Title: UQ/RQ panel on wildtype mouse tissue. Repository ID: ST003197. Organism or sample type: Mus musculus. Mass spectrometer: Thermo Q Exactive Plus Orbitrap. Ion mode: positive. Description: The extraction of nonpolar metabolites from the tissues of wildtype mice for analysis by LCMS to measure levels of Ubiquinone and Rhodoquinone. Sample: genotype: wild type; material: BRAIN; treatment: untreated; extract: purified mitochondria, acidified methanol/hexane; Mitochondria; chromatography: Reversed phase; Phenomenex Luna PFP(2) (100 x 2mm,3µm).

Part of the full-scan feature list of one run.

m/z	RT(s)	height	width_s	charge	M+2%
853.501	106	3.2e4	12	-	-
877.504	106	3.0e4	3	-	-
892.491	106	3.0e4	5	-	-
797.587	106	2.8e4	4	-	-
866.444	106	4.6e4	19	-	-
844.511	106	2.8e4	1	-	-
643.516	107	3.3e4	4	-	-
828.533	107	3.2e4	1	-	-
832.609	107	5.6e4	1	-	-
839.532	107	4.8e4	41	-	-
944.484	107	3.3e4	17	-	-
831.472	107	3.9e4	5	-	-
927.522	107	2.7e4	45	-	-
642.515	107	8.3e4	4	-	-
623.503	107	2.8e4	2	-	-
876.516	108	4.9e4	5	-	-
832.584	108	5.0e4	1	-	-
833.246	108	3.9e4	159	-	-
797.578	108	2.7e4	2	-	-
883.525	108	2.9e4	2	-	-
676.527	109	6.6e4	80	-	-
687.198	109	4.1e4	211	-	-
818.591	109	3.0e4	3	-	-
818.596	109	3.4e4	15	-	-
908.633	109	3.7e4	13	-	-
834.260	109	3.3e4	3	-	-
832.607	109	6.0e4	9	-	-
856.504	109	3.7e4	9	-	-
943.488	110	3.1e4	3	-	-
601.517	110	2.9e4	46	-	-
801.687	110	7.3e4	5	-	-
876.541	110	4.2e4	1	-	-
882.481	110	3.3e4	3	-	-
878.491	110	3.2e4	2	-	-
828.541	110	4.1e4	4	-	-
831.497	110	3.2e4	2	-	-
867.468	110	2.9e4	11	-	-
931.528	110	2.7e4	2	-	-
733.596	111	7.3e4	10	-	-
833.613	111	3.2e4	1	-	-
854.580	111	3.0e4	1	-	-
802.711	112	3.5e4	1	-	-
828.532	112	3.2e4	2	-	-
876.545	112	4.3e4	2	-	-
882.495	113	2.8e4	3	-	-
883.528	113	2.8e4	3	-	-
834.260	113	3.4e4	3	-	-
886.544	113	3.8e4	2	-	-
834.523	113	9.4e4	18	-	-
931.517	113	2.8e4	4	-	-
828.534	114	3.4e4	3	-	-
908.634	114	3.5e4	3	-	-
677.529	114	3.2e4	63	-	-
942.479	115	3.0e4	20	-	-
811.614	115	6.8e4	10	-	-
797.588	115	3.0e4	10	-	-
882.480	115	2.9e4	3	-	-
834.590	115	7.7e4	17	-	-
866.443	116	3.9e4	6	-	-
876.552	117	5.0e4	2	-	-
882.482	117	3.0e4	3	-	-
876.543	118	4.6e4	1	-	-
831.497	118	2.9e4	3	-	-
854.587	118	3.6e4	8	-	-
623.506	118	3.2e4	16	-	-
832.583	118	5.0e4	2	-	-
856.500	118	3.5e4	3	-	-
772.598	118	3.4e4	1	-	-
834.261	119	3.0e4	7	-	-
883.525	120	3.0e4	10	-	-
804.570	120	3.6e4	12	-	-
772.596	120	3.6e4	1	-	-
874.480	120	2.7e4	1	-	-
797.581	121	2.8e4	10	-	-
886.557	121	3.9e4	4	-	-
863.563	121	3.9e4	53	-	-
772.582	121	3.7e4	1	-	-
853.499	121	2.7e4	5	-	-
866.442	121	3.6e4	7	-	-
913.593	122	4.0e4	11	-	-
886.545	122	4.3e4	6	-	-
761.213	122	3.1e4	1	-	-
854.589	122	2.9e4	3	-	-
874.472	122	2.8e4	3	-	-
733.596	122	7.3e4	5	-	-
831.496	123	2.9e4	8	-	-
850.474	123	3.1e4	1	-	-
882.481	123	2.7e4	1	-	-
772.596	124	3.6e4	1	-	-
850.484	124	3.0e4	1	-	-
934.539	124	3.0e4	15	-	-
772.585	125	3.7e4	6	-	-
826.568	125	2.7e4	11	1	-
802.686	125	3.3e4	2	-	-
834.261	125	3.3e4	5	-	-
868.470	125	3.3e4	4	-	-
839.533	126	4.3e4	6	-	-
835.622	126	3.4e4	2	-	-
630.550	126	1.3e5	197	-	-
876.550	127	5.9e4	9	-	-
883.527	127	2.7e4	6	-	-
623.508	127	3.3e4	3	-	-
854.588	127	3.3e4	3	1	-
877.560	127	3.0e4	2	-	-
797.594	128	3.0e4	3	-	-
886.545	128	3.9e4	7	-	-
733.596	129	7.9e4	13	-	-
725.528	129	6.7e4	74	-	-
913.590	129	4.0e4	28	-	-
830.557	129	4.4e4	4	-	-
822.625	129	2.7e4	12	-	-
818.594	129	4.4e4	22	-	-
776.855	129	3.4e4	3	-	-
923.732	129	3.3e4	4	-	-
856.596	129	3.2e4	4	-	-
903.570	129	2.7e4	20	-	-
801.555	129	6.4e4	62	-	-
828.553	129	6.3e4	8	-	-
706.542	129	4.2e4	25	1	-
835.637	130	7.3e4	2	-	-
876.548	130	5.0e4	2	-	-
748.616	130	4.0e4	13	-	-
838.680	130	3.7e4	4	1	-
772.597	130	3.5e4	2	1	-
877.563	130	3.0e4	3	-	-
842.596	130	3.0e4	2	-	-
832.601	130	8.9e4	14	-	-
922.719	130	4.8e4	4	-	-
829.543	130	3.9e4	5	-	-
797.572	130	2.9e4	1	-	-
715.504	130	2.8e4	3	-	-
802.687	130	3.8e4	4	-	-
854.586	130	3.3e4	11	-	-
811.609	130	1.3e5	13	-	-
876.558	130	5.2e4	3	-	-
875.736	130	4.7e4	30	-	-
805.569	130	3.3e4	4	-	-
742.567	130	3.1e4	3	-	-
611.540	130	1.0e5	101	-	-
837.680	130	7.6e4	4	-	-
833.606	130	4.0e4	12	-	-
742.556	130	3.1e4	10	-	-
797.590	131	3.1e4	2	-	-
637.552	131	5.9e4	97	-	-
868.460	131	3.5e4	4	-	-
866.443	132	3.0e4	4	-	-
850.477	132	3.2e4	13	-	-
834.263	132	3.3e4	14	-	-
772.581	132	3.0e4	2	-	-
802.687	132	3.0e4	3	-	-
890.591	132	6.8e4	180	-	-
758.224	132	1.2e5	216	-	-
858.517	132	4.7e4	1	-	-
835.645	133	4.7e4	2	-	-
942.480	133	2.8e4	3	-	-
797.591	133	3.1e4	3	-	-
866.441	134	2.8e4	3	-	-
868.468	134	3.1e4	4	-	-
934.532	134	2.7e4	2	-	-
886.546	134	4.5e4	9	-	-
830.495	134	4.0e4	25	-	-
912.570	134	7.7e4	180	-	-
841.554	135	3.6e4	65	-	-
776.855	135	3.0e4	1	-	-
600.509	136	2.7e4	5	-	-
752.841	136	3.1e4	102	-	-
833.607	136	3.4e4	4	-	-
802.687	136	3.1e4	2	-	-
876.560	137	6.0e4	8	-	-
811.617	137	5.4e4	2	-	-
828.540	137	3.0e4	3	-	-
772.580	137	3.8e4	3	-	-
752.278	137	3.1e4	84	-	-
835.621	137	3.5e4	1	-	-
764.522	138	3.9e4	27	-	-
834.530	138	8.7e4	14	-	-
868.480	139	3.2e4	4	-	-
733.594	139	6.8e4	1	-	-
612.540	139	4.8e4	76	-	-
811.606	140	5.6e4	3	-	-
797.579	140	3.1e4	8	-	-
850.478	140	3.0e4	12	-	-
817.549	140	2.9e4	27	-	-
933.537	140	4.9e4	166	-	-
883.523	141	2.7e4	11	-	-
760.221	141	7.3e4	216	-	-
903.596	141	2.7e4	2	-	-
854.588	141	2.9e4	2	-	-
623.506	142	3.6e4	19	-	-
858.517	143	5.0e4	10	-	-
811.618	143	5.7e4	5	-	-
835.618	144	3.8e4	6	-	-
600.511	144	3.2e4	6	-	-
861.532	144	3.2e4	7	-	-
868.468	144	2.7e4	2	-	-
841.562	144	3.4e4	1	-	-
802.710	145	3.7e4	6	-	-
835.525	145	4.9e4	18	-	-
764.523	145	3.6e4	1	-	-
903.596	145	2.7e4	1	-	-
834.240	146	3.1e4	2	-	-
797.566	146	3.0e4	1	-	-
835.619	146	3.4e4	1	-	-
841.555	146	3.4e4	15	-	-
835.604	147	4.6e4	2	-	-
931.517	147	2.9e4	3	-	-
913.597	147	3.0e4	1	-	-
854.584	147	2.8e4	3	-	-
838.532	147	1.3e5	109	-	-
832.247	147	4.9e4	201	-	-
877.563	147	3.5e4	12	-	-
850.484	148	2.9e4	1	1	-
811.606	148	5.9e4	4	-	-
835.618	148	3.9e4	2	-	-
797.571	148	2.8e4	2	-	-
802.687	149	2.9e4	3	-	-
740.529	149	4.0e4	1	-	-
877.555	149	3.4e4	2	-	-
834.533	150	8.6e4	4	-	-
733.594	150	6.5e4	11	-	-
811.616	150	5.4e4	2	-	-
620.436	150	3.9e4	89	1	-
828.535	150	2.9e4	3	-	-
708.500	150	2.8e4	26	-	-
834.263	150	3.3e4	7	-	-
835.642	150	4.0e4	1	-	-
797.585	150	2.8e4	2	-	-
631.193	151	2.8e4	16	-	-
858.518	151	5.2e4	7	-	-
706.550	151	3.0e4	5	-	-
733.577	151	6.2e4	1	-	-
877.568	151	3.5e4	4	-	-
863.557	152	3.7e4	16	-	-
630.194	152	5.5e4	18	-	-
839.537	152	4.6e4	26	-	-
850.477	153	3.0e4	15	-	-
772.579	153	4.4e4	12	-	-
740.523	153	3.7e4	3	-	-
764.522	153	3.8e4	11	-	-
858.517	153	4.7e4	2	-	-
811.616	154	6.8e4	3	-	-
861.530	155	3.1e4	43	-	-
908.629	155	4.0e4	61	-	-
877.563	155	3.8e4	3	-	-
733.593	156	6.7e4	4	-	-
601.520	156	2.7e4	7	-	-
834.266	156	2.9e4	5	-	-
858.508	157	4.2e4	3	-	-
833.603	158	3.5e4	2	-	-
854.574	158	3.0e4	1	-	-
826.568	158	2.9e4	7	-	-
828.556	159	5.3e4	3	-	-
898.730	159	3.9e4	10	-	-
619.499	159	9.3e4	3	-	-
877.558	159	3.1e4	1	-	-
733.573	159	9.1e4	1	-	-
832.597	159	9.0e4	8	-	-
740.525	159	4.1e4	13	-	-
822.623	159	3.2e4	8	-	-
829.544	159	2.8e4	7	-	-
805.569	159	2.8e4	2	-	-
837.680	159	7.6e4	6	-	-
804.569	159	6.2e4	8	1	-
854.586	159	3.7e4	10	-	-
858.729	159	3.1e4	5	-	-
748.612	159	5.1e4	6	-	-
830.557	159	4.6e4	4	1	-
802.708	159	4.3e4	3	-	-
857.602	159	2.7e4	2	-	-
858.507	159	4.8e4	6	-	-
818.594	160	4.3e4	9	1	-
797.547	160	2.9e4	1	-	-
856.595	160	5.7e4	6	-	-
924.735	160	3.3e4	6	1	-
922.721	160	5.6e4	6	1	-
833.597	160	4.6e4	5	-	-
620.503	160	3.1e4	3	-	-
706.546	160	4.0e4	11	1	-
742.568	160	3.4e4	6	-	-
828.540	160	5.7e4	4	-	-
838.681	160	4.5e4	6	-	-
876.557	161	6.8e4	23	-	-
863.549	161	2.9e4	2	-	-
834.240	162	2.7e4	5	-	-
802.685	162	2.9e4	1	-	-
841.556	162	3.3e4	7	-	-
828.554	162	3.7e4	1	-	-
834.264	162	3.5e4	6	-	-
797.587	162	3.2e4	2	-	-
802.708	163	3.7e4	7	-	-
934.543	163	3.0e4	24	-	-
883.525	164	2.8e4	7	-	-
811.615	164	5.5e4	1	-	-
733.579	165	5.7e4	1	-	-
913.590	166	3.6e4	12	-	-
852.492	166	3.4e4	29	-	-
931.513	167	2.7e4	2	-	-
740.534	167	3.1e4	2	-	-
733.577	168	6.3e4	2	-	-
828.511	168	2.7e4	2	-	-
858.520	168	4.9e4	7	-	-
802.685	169	3.0e4	2	-	-
863.558	170	3.6e4	15	-	-
601.522	170	2.7e4	17	-	-
802.708	172	3.1e4	2	-	-
733.595	172	6.6e4	4	-	-
903.591	172	3.4e4	12	-	-
834.241	172	2.8e4	3	-	-
802.685	173	3.1e4	1	-	-
833.600	173	2.9e4	7	-	-
811.610	173	9.1e4	10	-	-
802.707	173	3.6e4	1	-	-
913.589	173	3.5e4	23	-	-
927.531	173	2.8e4	4	-	-
828.555	173	3.7e4	1	-	-
852.485	173	3.1e4	2	-	-
926.522	174	3.3e4	121	-	-
903.598	174	2.8e4	2	-	-
772.578	174	5.9e4	20	-	-
802.684	174	3.1e4	3	-	-
856.596	174	4.7e4	9	-	-
922.722	174	3.7e4	5	1	-
733.593	174	6.3e4	3	-	-
834.241	174	2.8e4	2	-	-
931.513	174	2.7e4	5	-	-
837.677	174	5.3e4	8	-	-
828.541	175	4.2e4	2	1	-
802.708	175	3.7e4	1	-	-
863.557	176	3.4e4	32	1	-
733.584	177	6.2e4	1	-	-
797.574	177	3.0e4	2	-	-
826.569	177	3.0e4	2	-	-
931.516	178	3.0e4	6	-	-
811.618	179	5.8e4	16	-	-
883.517	179	2.8e4	3	-	-
834.264	179	3.3e4	6	-	-
957.525	179	2.7e4	56	1	-
733.594	180	5.7e4	4	-	-
856.599	180	3.0e4	8	-	-
733.576	183	5.7e4	11	-	-
740.531	183	3.0e4	14	-	-
810.592	192	1.1e5	9	-	-
740.528	193	2.9e4	19	-	-
685.204	194	9.6e4	212	-	-
834.239	194	3.0e4	25	-	-
733.578	196	5.6e4	12	-	-
913.587	196	3.1e4	34	1	-
772.575	197	4.8e4	5	-	-
764.523	204	3.2e4	11	-	-
811.607	204	5.7e4	10	-	-
828.550	207	3.1e4	5	-	-
834.266	208	3.1e4	4	-	-
903.591	213	3.8e4	43	-	-
733.596	214	4.4e4	6	-	-
834.241	214	3.1e4	25	-	-
761.219	221	3.8e4	198	-	-
903.584	224	3.3e4	6	-	-
759.221	225	8.3e4	214	-	-
811.621	225	5.7e4	16	-	-
903.592	228	3.9e4	3	-	-
874.485	229	3.4e4	27	-	-
876.558	229	7.5e4	78	-	-
880.613	229	4.2e4	5	-	-
891.667	229	2.7e4	3	-	-
605.547	230	1.0e5	193	1	-
880.584	230	4.6e4	14	1	-
908.634	230	4.0e4	57	-	-
913.585	230	3.0e4	14	-	-
826.563	231	3.7e4	18	-	-
601.523	231	3.1e4	55	1	-
900.558	231	4.1e4	121	1	-
863.557	231	3.1e4	33	-	-
859.530	232	1.1e5	52	-	-
877.560	232	4.2e4	60	-	-
773.595	232	3.0e4	4	-	-
840.549	232	1.1e5	48	-	-
764.524	232	3.4e4	25	-	-
839.545	233	1.0e5	21	-	-
625.518	233	9.5e4	105	1	-
902.572	233	7.9e4	104	1	-
886.549	233	4.7e4	99	-	-
631.553	233	4.5e4	147	-	-
912.567	234	5.6e4	17	1	-
708.499	234	3.2e4	31	-	-
623.508	235	5.3e4	69	-	-
842.577	236	5.5e4	5	-	-
949.738	236	4.4e4	5	-	-
872.552	236	3.4e4	5	-	-
775.552	236	9.2e4	5	-	-
948.741	236	7.7e4	8	1	-
829.710	236	6.0e4	11	1	40
823.638	236	5.2e4	10	-	-
601.518	236	3.0e4	6	-	-
717.555	236	2.7e4	5	-	-
872.716	237	1.3e5	10	1	-
742.573	237	1.1e5	5	1	-
864.657	237	1.1e5	12	-	-
912.742	237	1.0e5	8	1	-
854.566	237	1.0e5	10	1	-
840.656	237	6.2e4	7	-	-
